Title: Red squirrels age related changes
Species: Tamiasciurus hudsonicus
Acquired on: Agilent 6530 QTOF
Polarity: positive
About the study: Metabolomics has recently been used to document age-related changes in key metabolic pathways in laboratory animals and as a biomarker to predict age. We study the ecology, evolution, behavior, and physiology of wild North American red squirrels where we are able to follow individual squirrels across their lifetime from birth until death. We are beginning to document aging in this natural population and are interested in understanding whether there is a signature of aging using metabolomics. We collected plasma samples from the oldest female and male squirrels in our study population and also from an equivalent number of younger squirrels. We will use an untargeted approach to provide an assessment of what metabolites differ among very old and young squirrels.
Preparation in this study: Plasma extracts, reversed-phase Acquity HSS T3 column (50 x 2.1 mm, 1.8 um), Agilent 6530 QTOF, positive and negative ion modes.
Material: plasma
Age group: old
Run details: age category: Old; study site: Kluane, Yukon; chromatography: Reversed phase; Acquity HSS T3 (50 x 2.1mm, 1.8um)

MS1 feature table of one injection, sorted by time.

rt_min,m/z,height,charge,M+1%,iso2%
22.25,638.398,3.3e3,-,-,-
22.25,382.283,3.3e3,-,-,-
22.25,835.489,3.0e3,1,77,-
22.26,595.381,1.7e4,-,-,-
22.26,640.410,1.4e4,1,41,-
22.26,624.388,1.3e4,1,37,-
22.26,449.236,1.2e4,-,-,-
22.26,99.969,1.0e4,-,-,-
22.26,806.548,9.6e3,1,53,-
22.26,365.269,7.1e3,-,-,-
22.26,354.299,6.9e3,-,-,-
22.26,680.417,5.4e3,1,47,-
22.26,784.442,5.4e3,1,56,57
22.26,617.410,5.2e3,-,-,-
22.26,590.425,5.2e3,-,-,-
22.26,126.986,3.7e3,-,-,-
22.26,529.354,3.3e3,-,-,-
22.26,882.532,3.3e3,1,77,-
22.26,182.983,3.2e3,-,-,-
22.26,778.445,3.2e3,1,60,-
22.26,726.426,3.1e3,-,-,-
22.26,758.430,3.0e3,1,57,-
22.26,429.310,2.9e3,-,-,-
22.26,742.422,2.9e3,1,58,-
22.26,140.960,2.8e3,-,-,-
22.26,159.000,2.8e3,-,-,-
22.26,677.424,2.8e3,-,-,-
22.27,790.556,1.5e4,1,46,-
22.27,299.258,1.2e4,1,20,-
22.27,734.424,8.9e3,1,40,-
22.27,597.362,8.3e3,-,-,-
22.27,652.389,7.7e3,1,39,-
22.27,706.420,5.8e3,1,45,-
22.27,317.246,5.3e3,-,-,-
22.27,748.436,5.3e3,1,48,-
22.27,832.557,4.6e3,-,-,-
22.27,679.426,4.0e3,-,-,-
22.27,561.385,3.4e3,-,-,-
22.27,702.401,3.1e3,-,-,-
22.27,896.534,3.0e3,-,-,-
22.27,660.385,2.8e3,-,-,-
22.27,770.431,2.8e3,-,-,-
22.28,355.227,1.4e4,-,-,-
22.28,435.205,7.5e3,-,-,-
22.28,688.387,6.3e3,1,54,-
22.28,664.389,5.9e3,-,-,-
22.28,816.551,5.4e3,-,-,-
22.28,576.291,4.5e3,-,-,-
22.28,363.254,3.4e3,-,-,-
22.28,276.634,1.9e4,2,36,-
22.28,297.148,1.5e4,2,32,-
22.28,683.431,1.4e4,1,51,-
22.28,727.457,1.2e4,-,-,-
22.28,666.398,1.1e4,1,39,21
22.28,632.354,1.1e4,1,36,-
22.28,570.352,1.0e4,-,-,-
22.28,277.632,7.6e3,2,29,-
22.28,526.299,7.5e3,-,-,-
22.28,534.298,5.8e3,-,-,-
22.28,416.770,5.6e3,-,-,-
22.28,535.298,3.7e3,-,-,-
22.28,296.146,3.5e3,-,-,-
22.28,269.644,2.9e3,-,-,-
22.29,524.799,1.6e4,1,52,-
22.29,771.962,1.6e4,2,107,-
22.29,765.983,1.3e4,2,86,-
22.29,771.479,1.2e4,-,-,-
22.29,772.962,1.0e4,2,67,-
22.29,275.633,8.0e3,-,-,-
22.29,770.963,6.6e3,-,-,-
22.29,298.145,6.5e3,2,40,-
22.29,522.794,5.6e3,-,-,-
22.29,523.799,5.3e3,-,-,-
22.29,480.229,2.9e3,-,-,-
22.29,507.821,2.9e3,-,-,-
22.32,184.074,2.8e3,-,-,-
22.33,949.624,1.2e4,1,44,-
22.33,562.330,4.4e3,-,-,-
22.33,903.565,3.2e3,-,-,-
22.33,598.866,1.6e4,2,73,-
22.33,612.319,1.3e4,-,-,-
22.33,846.533,1.1e4,2,83,-
22.33,606.357,7.6e3,1,55,72
22.33,613.315,6.2e3,-,-,-
22.33,775.986,5.9e3,2,97,-
22.33,645.437,3.1e3,-,-,-
22.33,971.609,3.1e3,1,64,-
22.34,417.752,1.3e4,2,58,-
22.34,580.354,1.1e4,-,-,-
22.34,301.216,9.0e3,1,25,-
22.34,694.424,7.2e3,-,-,-
22.34,255.213,7.0e3,-,-,-
22.34,528.822,6.6e3,2,58,-
22.34,607.853,5.7e3,2,95,-
22.34,975.640,4.4e3,1,43,-
22.34,468.350,4.3e3,-,-,-
22.34,627.423,4.1e3,-,-,-
22.34,695.418,4.0e3,-,-,-
22.34,842.525,3.9e3,-,-,-
22.34,537.311,3.7e3,2,61,-
22.34,787.979,3.2e3,-,-,-
22.34,611.873,2.8e3,-,-,-
22.34,426.739,2.8e3,-,-,-
22.35,743.389,1.7e4,-,-,-
22.35,480.310,1.2e4,1,27,-
22.35,787.417,1.1e4,-,-,-
22.35,701.386,9.6e3,-,-,-
22.35,540.323,8.1e3,2,61,-
22.35,439.190,6.9e3,1,34,46
22.35,738.439,6.1e3,1,50,-
22.35,634.375,4.8e3,-,-,-
22.35,581.348,4.1e3,-,-,-
22.35,297.240,4.0e3,-,-,-
22.35,476.279,4.0e3,-,-,-
22.35,173.132,3.6e3,-,-,-
22.35,639.393,3.1e3,-,-,-
22.35,624.377,3.0e3,-,-,-
22.35,375.252,2.9e3,-,-,-
22.36,874.577,1.1e4,-,-,-
22.36,858.580,9.5e3,-,-,-
22.36,831.454,7.4e3,-,-,-
22.36,504.317,5.7e3,-,-,-
22.36,702.401,5.6e3,-,-,-
22.36,876.560,4.1e3,1,54,-
22.36,782.454,4.0e3,1,66,-
22.36,301.642,3.3e3,-,-,-
22.36,856.545,3.1e3,-,-,-
22.37,292.655,1.2e4,-,-,-
22.37,784.441,7.8e3,1,48,-
22.37,564.333,6.8e3,2,65,-
22.37,844.532,4.8e3,1,58,-
22.37,726.425,4.6e3,1,62,81
22.37,573.330,3.9e3,2,65,-
22.37,786.461,3.6e3,-,-,-
22.37,802.460,3.4e3,-,-,-
22.38,676.415,1.8e4,1,38,28
22.38,316.665,1.6e4,2,37,-
22.38,341.267,1.1e4,-,-,-
22.38,331.225,6.8e3,-,-,-
22.38,325.652,6.6e3,2,45,-
22.38,708.434,4.8e3,-,-,-
22.38,505.312,4.7e3,-,-,-
22.38,870.534,3.7e3,1,76,-
22.38,613.346,2.8e3,-,-,-
22.38,698.402,1.3e4,-,-,-
22.38,321.241,1.2e4,-,-,-
22.38,690.401,9.0e3,1,53,-
22.38,760.440,8.1e3,1,46,-
22.38,304.655,8.0e3,-,-,-
22.38,309.241,8.0e3,-,-,-
22.38,750.449,7.9e3,1,43,43
22.38,804.467,7.6e3,1,47,-
22.38,730.429,6.1e3,1,52,-
22.38,798.453,4.9e3,1,45,-
22.38,776.466,4.5e3,1,47,55
22.38,351.251,4.4e3,-,-,-
22.38,736.433,3.8e3,-,-,-
22.38,773.439,3.6e3,-,-,-
22.38,745.434,3.6e3,-,-,-
22.38,167.012,3.4e3,-,-,-
22.38,869.535,3.4e3,-,-,-
22.38,774.450,3.2e3,-,-,-
22.38,630.365,2.8e3,-,-,-
22.38,642.386,2.8e3,-,-,-
22.39,385.292,1.6e4,1,24,-
22.39,280.263,1.6e4,-,-,-
22.39,740.413,1.6e4,1,40,-
22.39,834.582,1.5e4,1,51,21
22.39,335.256,9.5e3,-,-,-
22.39,141.959,8.9e3,-,-,-
22.39,706.422,8.6e3,1,48,-
22.39,622.372,7.1e3,1,44,-
22.39,742.426,6.7e3,-,-,-
22.39,269.237,6.3e3,-,-,-
22.39,338.165,6.1e3,-,-,-
22.39,884.533,5.9e3,1,56,-
22.39,660.404,5.8e3,-,-,-
22.39,285.227,5.5e3,-,-,-
22.39,816.464,5.4e3,1,50,-
22.39,668.410,5.3e3,1,46,-
22.39,748.439,5.0e3,1,47,-
22.39,866.515,4.8e3,1,63,-
22.39,852.528,4.5e3,-,-,-
22.39,116.986,3.8e3,-,-,-
22.39,644.370,3.8e3,-,-,-
22.39,305.244,3.8e3,-,-,-
22.39,734.431,3.7e3,-,-,-
22.39,780.453,3.4e3,-,-,-
22.39,670.385,3.2e3,-,-,-
22.39,696.400,3.2e3,-,-,-
22.39,756.427,3.0e3,1,62,-
22.39,283.262,2.9e3,-,-,-
22.39,126.986,2.9e3,-,-,-
22.40,529.345,1.7e4,1,38,-
22.40,658.371,1.7e4,1,40,-
22.40,528.321,1.5e4,-,-,-
22.40,818.586,1.5e4,1,50,-
22.40,692.413,1.4e4,-,-,-
22.40,506.358,1.3e4,1,31,-
22.40,471.345,1.1e4,1,36,-
